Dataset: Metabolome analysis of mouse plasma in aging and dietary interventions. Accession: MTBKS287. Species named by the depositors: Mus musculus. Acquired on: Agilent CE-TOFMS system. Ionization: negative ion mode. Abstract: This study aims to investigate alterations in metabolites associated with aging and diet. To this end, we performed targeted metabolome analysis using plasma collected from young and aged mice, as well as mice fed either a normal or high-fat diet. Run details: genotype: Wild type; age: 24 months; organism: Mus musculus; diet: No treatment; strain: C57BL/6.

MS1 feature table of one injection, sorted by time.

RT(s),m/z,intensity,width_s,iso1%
1024,61.787,1.5e3,5,-
1024,92.357,3.1e3,3,-
1024,118.521,1.9e3,5,-
1024,61.518,1.7e3,5,-
1025,120.587,3.4e3,6,-
1025,61.646,1.6e3,8,-
1026,59.959,7.1e3,8,-
1026,92.162,5.7e3,5,-
1026,94.018,4.1e3,5,-
1026,58.749,4.2e3,5,-
1026,58.642,3.6e3,4,-
1026,106.021,2.0e3,19,-
1026,123.989,1.4e3,5,-
1028,61.090,2.9e3,7,-
1028,61.140,2.6e3,5,-
1028,61.172,2.4e3,11,-
1028,62.028,2.2e3,5,-
1028,91.036,2.0e3,7,-
1029,124.035,2.1e3,7,-
1029,61.500,1.6e3,5,-
1030,231.209,2.1e3,11,-
1030,61.258,2.1e3,7,-
1030,59.842,8.9e3,8,-
1031,58.972,4.0e3,6,-
1031,61.236,2.0e3,6,-
1032,120.173,6.9e3,14,-
1032,118.198,1.9e3,6,-
1033,118.533,1.8e3,5,-
1033,92.660,1.4e3,5,-
1033,58.561,2.9e3,7,-
1033,89.024,1.6e3,15,-
1034,75.980,2.7e3,921,-
1034,122.037,2.5e3,6,-
1035,60.166,6.7e3,20,-
1035,118.927,1.7e3,5,-
1035,60.202,6.2e3,6,-
1035,60.383,4.6e3,7,-
1035,144.991,2.3e3,20,-
1035,344.977,1.4e3,37,-
1036,121.522,1.7e3,7,-
1036,61.591,1.6e3,9,-
1036,150.044,1.4e3,4,-
1037,60.863,2.6e3,9,-
1037,120.549,3.6e3,7,-
1037,120.677,2.9e3,5,-
1037,194.984,2.7e3,21,-
1037,89.028,1.6e3,7,-
1038,60.184,6.5e3,5,-
1038,58.937,4.4e3,6,-
1038,152.059,1.8e3,198,-
1038,118.590,1.8e3,5,-
1039,60.256,5.6e3,3,-
1039,61.327,1.9e3,4,-
1039,121.253,2.1e3,7,-
1039,118.337,1.9e3,5,-
1039,121.676,1.4e3,5,-
1040,94.015,4.3e3,17,-
1040,61.500,1.8e3,5,-
1041,120.523,3.7e3,7,-
1041,92.526,1.9e3,3,-
1041,150.044,1.6e3,5,-
1041,144.996,2.2e3,8,-
1041,65.998,1.4e3,35,-
1043,92.229,4.1e3,10,-
1043,92.269,3.6e3,15,-
1043,121.201,2.2e3,3,-
1044,120.856,2.6e3,6,-
1045,121.444,1.9e3,13,-
1045,61.555,1.6e3,3,-
1045,150.048,1.4e3,5,-
1046,117.978,1.7e3,11,-
1047,94.018,4.0e3,6,-
1047,194.989,2.4e3,8,-
1047,58.941,4.5e3,7,-
1047,118.502,1.9e3,7,-
1047,123.990,1.8e3,17,-
1048,59.828,9.3e3,7,-
1048,120.447,4.3e3,5,-
1049,59.868,8.9e3,12,-
1049,61.354,2.0e3,8,-
1049,121.393,1.9e3,6,-
1049,118.059,1.8e3,5,-
1049,118.628,1.7e3,5,-
1050,121.554,1.6e3,4,-
1051,58.972,4.2e3,8,-
1051,58.624,3.8e3,3,-
1051,61.090,2.9e3,9,-
1051,65.999,1.4e3,7,-
1052,92.269,3.7e3,5,-
1052,92.526,2.0e3,5,-
1053,123.993,1.8e3,5,-
1054,60.202,6.9e3,6,-
1054,134.043,3.1e3,217,-
1054,121.804,1.4e3,6,-
1055,150.044,1.4e3,30,-
1055,121.843,1.4e3,7,-
1055,60.564,3.8e3,8,-
1056,194.984,2.6e3,7,-
1056,61.495,1.7e3,4,-
1057,60.337,5.0e3,6,-
1057,61.445,1.8e3,12,-
1057,118.527,1.7e3,11,-
1058,92.133,1.0e4,10,-
1058,60.500,4.0e3,6,-
1059,121.317,2.0e3,9,-
1059,92.570,1.8e3,7,-
1059,150.048,1.4e3,7,-
1059,60.360,4.7e3,5,-
1059,58.722,4.3e3,7,-
1059,62.028,2.5e3,7,-
1059,144.991,2.3e3,13,-
1060,194.989,2.6e3,9,-
1060,121.778,1.4e3,3,-
1061,60.582,3.6e3,7,-
1061,106.025,1.8e3,5,-
1061,61.609,1.6e3,6,-
1061,61.838,1.4e3,5,-
1061,118.704,1.7e3,6,-
1061,77.023,1.6e3,5,-
1062,58.910,4.1e3,10,-
1062,120.990,2.3e3,7,-
1062,118.742,1.7e3,10,-
1062,89.024,1.5e3,37,-
1063,61.131,2.6e3,6,-
1063,194.984,2.7e3,4,-
1064,59.859,8.8e3,5,-
1064,94.016,4.4e3,29,-
1064,60.482,4.1e3,6,-
1064,61.108,2.7e3,5,-
1064,118.927,1.7e3,6,-
1065,58.803,4.0e3,7,-
1065,123.993,1.7e3,8,-
1065,92.694,1.4e3,6,-
1065,119.841,7.6e3,5,-
1065,59.941,7.5e3,9,-
1065,120.173,7.0e3,7,-
1065,58.971,4.4e3,11,-
1065,58.740,4.2e3,10,-
1065,58.825,4.0e3,7,-
1065,60.555,3.6e3,5,-
1066,58.856,4.3e3,5,-
1066,682.023,1.8e3,75,-
1067,119.803,9.1e3,4,-
1067,120.933,2.5e3,9,-
1067,118.844,1.6e3,9,-
1067,60.117,8.8e3,10,-
1067,60.184,6.8e3,37,-
1068,120.773,2.6e3,5,-
1069,118.704,1.6e3,4,-
1069,61.746,1.6e3,5,-
1069,121.618,1.5e3,5,-
1069,61.820,1.4e3,7,-
1070,58.963,4.4e3,3,-
1071,121.624,1.6e3,6,-
1071,61.317,1.9e3,5,-
1072,120.357,4.6e3,7,-
1073,121.509,1.8e3,6,-
1073,61.121,2.5e3,8,-
1073,118.388,1.8e3,6,-
1074,61.874,1.5e3,4,-
1074,121.920,1.4e3,7,-
1075,120.523,3.8e3,15,-
1075,60.528,3.7e3,5,-
1076,61.847,1.4e3,11,-
1077,61.094,3.0e3,7,-
1077,121.599,1.5e3,7,-
1077,122.051,2.9e3,7,-
1077,61.865,1.4e3,6,-
1078,58.647,3.8e3,5,-
1078,61.463,1.9e3,8,-
1078,123.994,1.6e3,3,-
1079,61.090,3.0e3,4,-
1079,118.350,2.0e3,7,-
1079,121.797,1.4e3,5,-
1079,58.785,4.1e3,7,-
1079,92.291,3.5e3,9,-
1080,61.957,1.4e3,5,-
1081,118.148,2.0e3,11,-
1081,62.075,1.4e3,8,-
1082,60.166,6.7e3,7,-
1082,61.390,1.8e3,4,-
1082,121.548,1.6e3,3,-
1082,150.048,1.5e3,11,-
1083,120.204,6.9e3,8,-
1083,118.927,1.7e3,15,-
1083,118.451,1.7e3,5,-
1084,120.894,2.5e3,9,-
1084,344.977,1.4e3,33,-
1085,124.035,1.6e3,7,-
1085,94.991,1.8e3,17,-
1086,58.758,4.2e3,4,-
1086,62.028,2.5e3,9,-
1087,120.173,6.8e3,3,-
1087,120.274,5.2e3,10,-
1087,194.988,2.6e3,9,-
1087,60.758,2.8e3,8,-
1087,72.994,1.6e3,49,-
1088,120.587,3.4e3,3,-
1088,60.786,2.9e3,5,-
1088,121.349,1.9e3,5,-
1088,118.375,1.8e3,5,-
1089,61.190,2.2e3,5,-
1089,118.072,1.8e3,7,-
1089,150.043,1.4e3,5,-
1090,92.147,1.0e4,11,-
1090,58.651,3.7e3,6,-
1090,124.031,1.8e3,6,-
1091,120.945,2.3e3,4,-
1091,58.865,3.9e3,6,-
1091,118.806,1.7e3,7,-
1091,157.125,1.5e3,17,-
1092,60.356,4.9e3,3,-
1092,92.391,2.6e3,5,-
1092,61.874,1.3e3,7,-
1093,58.838,4.2e3,9,-
1093,120.856,2.6e3,8,-
1093,118.603,1.7e3,5,-
1093,58.972,4.3e3,8,-
1093,60.464,4.1e3,5,-
1093,61.655,1.5e3,6,-
1095,92.437,2.6e3,8,-
1095,61.244,2.2e3,6,-
1095,118.116,1.9e3,3,-
1095,294.982,2.1e3,36,-
1095,124.035,2.0e3,9,-
1095,118.882,1.5e3,8,-
1096,194.984,2.7e3,31,-
1097,60.166,6.8e3,4,-
1097,94.992,1.9e3,9,-
1097,120.677,3.3e3,7,-
1097,89.024,1.6e3,23,-
1098,120.173,7.1e3,14,-
1098,58.865,4.0e3,5,-
1098,118.153,1.9e3,5,-
1098,77.023,1.6e3,13,-
1099,61.701,1.6e3,6,-
1099,61.792,1.4e3,8,-
1099,120.319,4.8e3,5,-
1099,91.037,1.8e3,5,-
1100,121.290,2.0e3,10,-
1101,60.718,3.2e3,7,-
1101,120.626,3.2e3,8,-
1101,120.945,2.4e3,7,-
1101,62.028,2.2e3,9,-
1101,118.185,2.0e3,7,-
1101,118.274,1.9e3,5,-
1101,58.976,4.2e3,12,-
1102,60.863,2.6e3,6,-
1103,194.988,2.4e3,5,-
1103,123.992,1.9e3,10,-
1103,121.746,1.4e3,7,-
1103,61.893,1.3e3,9,-
1103,92.218,4.5e3,8,-
1103,61.090,3.0e3,5,-
1104,58.941,4.5e3,8,-
1104,118.685,1.7e3,5,-
1105,106.021,2.2e3,68,-
1105,92.525,2.0e3,6,-
1105,121.458,1.7e3,7,-
1105,60.202,6.1e3,6,-
1105,194.984,2.7e3,7,-
1105,121.560,1.7e3,6,-
1105,150.043,1.6e3,15,-
1106,60.184,6.4e3,11,-
1107,65.998,1.4e3,8,-
1107,121.253,2.2e3,5,-
1109,60.836,2.7e3,6,-
1109,94.991,1.8e3,10,-
1109,118.933,1.6e3,7,-
1109,58.878,4.1e3,5,-
1110,60.112,8.4e3,6,-
1110,60.700,3.0e3,6,-
1110,118.173,1.9e3,5,-
1111,92.190,4.7e3,3,-
1111,118.629,1.6e3,5,-
1111,61.687,1.6e3,4,-
1111,344.977,1.6e3,74,-
1111,121.688,1.6e3,12,-
1111,65.998,1.5e3,53,-
1111,121.663,1.4e3,5,-
1112,144.991,2.5e3,7,-
1112,124.035,1.8e3,15,-
1113,120.625,3.3e3,6,-
1113,92.335,3.2e3,4,-
1114,61.272,2.3e3,6,-
1114,61.459,1.8e3,5,-
1116,120.242,5.7e3,11,-
1116,120.523,3.7e3,7,-
1116,60.954,2.4e3,3,-
1116,118.109,1.9e3,7,-
1117,94.992,1.8e3,14,-
1117,120.677,3.0e3,4,-
1117,61.336,2.0e3,7,-
1117,106.021,1.8e3,29,-
1117,121.579,1.5e3,4,-
1117,150.048,1.4e3,21,-
1118,60.446,4.2e3,6,-
1119,60.338,4.9e3,3,-
1119,89.024,1.5e3,14,-
1119,155.004,2.0e3,185,-
1119,118.768,1.6e3,6,-
1120,61.563,1.7e3,4,-
1120,106.025,1.7e3,10,-
1120,682.024,1.7e3,51,-
1120,61.637,1.6e3,5,-
1121,61.154,2.3e3,3,-
1121,61.820,1.4e3,5,-
1121,60.184,6.9e3,13,-
1121,58.660,4.0e3,5,-
1121,120.932,2.5e3,5,-
1121,118.958,1.7e3,5,-
1125,120.997,2.4e3,5,-
1125,96.973,1.9e3,343,-
1125,118.685,1.7e3,3,-
1125,60.166,6.9e3,31,-
1127,118.034,1.9e3,8,-
1127,77.023,1.4e3,12,-
1127,118.666,1.8e3,5,-
1127,92.604,1.6e3,6,-
1128,92.314,3.1e3,6,-
1128,118.817,1.6e3,4,-
1129,118.578,1.8e3,12,-
1129,120.242,5.8e3,9,-
1129,682.023,1.9e3,47,-
1130,119.988,6.0e3,7,-
1130,118.895,1.6e3,5,-
1130,61.751,1.4e3,7,-
1131,60.419,4.4e3,5,-
1133,60.148,7.0e3,8,-
1133,61.327,1.9e3,5,-
1134,120.690,3.1e3,5,-
1134,60.772,2.9e3,4,-
1134,120.792,2.8e3,4,-
1134,121.714,1.5e3,5,-
1135,58.545,3.0e3,5,-
1135,118.425,1.8e3,9,-
1136,61.090,3.2e3,21,-
1136,92.514,2.0e3,7,-
1136,73.030,1.4e3,63,-
1137,61.454,1.7e3,7,-
1137,120.651,3.2e3,9,-
1137,144.990,2.2e3,6,-
1137,94.991,1.8e3,5,-
1138,92.447,2.3e3,9,-
1138,124.035,2.0e3,6,-
1138,118.971,1.6e3,3,-
1138,89.023,1.5e3,7,-
1139,150.043,1.4e3,14,-
1140,194.983,2.7e3,15,-
1141,106.025,1.7e3,13,-
1141,121.740,1.4e3,3,-
1142,60.148,7.1e3,7,-
1142,60.270,5.6e3,5,-
1142,60.963,2.4e3,5,-
1143,144.995,2.2e3,11,-
1144,59.859,9.3e3,3,-
1144,92.588,1.7e3,5,-
1145,61.340,2.2e3,5,-
1146,77.996,4.5e3,450,-
1147,61.163,2.4e3,6,-
1147,61.381,1.8e3,5,-
1147,124.035,1.7e3,7,-
1147,61.724,1.5e3,6,-
1148,60.374,4.7e3,3,-
1148,58.763,4.4e3,7,-
1148,120.849,2.7e3,5,-
1148,121.688,1.5e3,5,-
1149,92.291,3.5e3,12,-
1149,92.335,3.1e3,7,-
1149,92.475,2.2e3,5,-
1149,77.022,1.6e3,6,-
1150,120.172,7.0e3,7,-
1150,118.476,1.8e3,3,-
1151,58.492,2.2e3,6,-
1152,58.941,4.5e3,12,-
1152,120.901,2.4e3,5,-
1153,58.972,4.1e3,3,-
1153,77.999,3.8e3,5,-
1153,61.094,3.0e3,8,-
1153,61.290,2.0e3,7,-
1153,120.997,2.3e3,3,-
1153,121.419,1.8e3,12,-
1154,194.984,2.8e3,11,-
1154,58.527,2.6e3,5,-
1155,123.993,1.7e3,22,-
1155,152.064,1.4e3,6,-
1155,60.166,6.9e3,7,-
1155,60.654,3.2e3,5,-
1156,119.841,7.9e3,5,-
1156,120.402,4.3e3,6,-
1156,58.534,2.8e3,13,-
1157,58.776,4.0e3,4,-
1157,120.179,7.2e3,6,-
1157,121.252,2.1e3,7,-
1158,60.112,8.8e3,11,-
1158,60.184,6.8e3,3,-
1158,92.314,3.2e3,16,-
1158,120.778,2.8e3,5,-
1158,120.830,2.7e3,6,-
1159,120.453,4.0e3,7,-
